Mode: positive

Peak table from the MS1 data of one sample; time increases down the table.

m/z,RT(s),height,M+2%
441.342,1037,1.2e2,-
479.418,1037,1.2e2,-
465.401,1037,1.2e2,-
599.497,1037,1.1e2,-
431.319,1037,6.2e1,-
705.507,1037,6.1e1,-
195.120,1037,4.2e1,-
516.430,1037,1.1e2,-
380.319,1037,9.9e1,-
639.642,1037,5.9e1,-
610.174,1037,5.7e1,-
761.563,1037,5.0e1,-
505.425,1038,1.3e2,-
688.647,1038,9.6e1,-
394.326,1038,9.5e1,-
217.104,1038,7.7e1,-
486.384,1038,7.5e1,-
675.629,1038,7.2e1,-
527.524,1038,6.7e1,-
556.565,1038,5.9e1,-
444.335,1038,5.5e1,-
432.340,1038,5.2e1,-
384.337,1038,4.1e1,-
103.957,1038,3.7e1,-
450.391,1038,1.3e2,-
657.539,1038,1.2e2,-
668.578,1038,1.0e2,-
631.561,1038,1.0e2,-
456.437,1038,7.2e1,-
742.675,1038,4.4e1,-
658.485,1039,1.3e2,-
699.192,1039,1.3e2,-
391.282,1039,1.1e2,-
629.536,1039,1.1e2,-
498.483,1039,1.1e2,-
379.299,1039,9.5e1,-
696.600,1039,8.9e1,-
555.551,1039,7.9e1,-
674.485,1039,4.4e1,-
517.420,1039,1.2e2,-
623.598,1039,1.2e2,-
477.404,1039,1.1e2,-
625.616,1039,7.8e1,-
704.677,1039,7.7e1,-
457.329,1039,4.8e1,-
427.384,1039,4.4e1,-
613.502,1040,1.1e2,-
788.588,1040,5.5e1,-
598.608,1040,5.4e1,-
768.630,1040,5.1e1,-
553.525,1040,1.4e2,-
521.463,1040,1.4e2,-
617.550,1040,1.3e2,-
609.585,1040,1.2e2,-
690.650,1040,1.2e2,-
692.667,1040,1.0e2,-
627.518,1040,1.0e2,-
637.613,1040,9.5e1,-
383.323,1040,6.3e1,-
800.613,1040,6.0e1,-
511.378,1040,5.2e1,-
702.521,1041,1.4e2,-
595.568,1041,1.4e2,-
533.461,1041,1.3e2,-
459.337,1041,1.2e2,-
449.372,1041,9.8e1,-
453.393,1041,9.3e1,-
832.214,1041,7.8e1,-
953.645,1041,7.6e1,-
660.471,1041,6.5e1,-
736.683,1041,5.7e1,-
834.212,1041,5.0e1,-
358.255,1041,3.9e1,-
599.499,1041,1.2e2,-
657.549,1041,1.1e2,-
502.414,1041,1.1e2,-
746.539,1041,1.0e2,-
500.398,1041,8.8e1,-
639.519,1041,8.4e1,-
411.346,1041,8.2e1,-
470.452,1041,7.8e1,-
948.692,1041,7.4e1,-
910.638,1041,7.2e1,-
409.337,1041,7.0e1,-
434.361,1041,6.6e1,-
713.600,1041,6.4e1,-
381.317,1041,6.1e1,-
610.164,1041,6.0e1,-
717.525,1041,5.5e1,-
998.256,1041,4.7e1,-
504.428,1042,1.4e2,-
544.459,1042,1.4e2,-
581.562,1042,1.4e2,-
904.661,1042,1.3e2,-
598.502,1042,1.3e2,-
909.617,1042,1.0e2,-
652.643,1042,9.9e1,-
568.456,1042,9.1e1,-
764.518,1042,7.9e1,-
666.659,1042,7.6e1,-
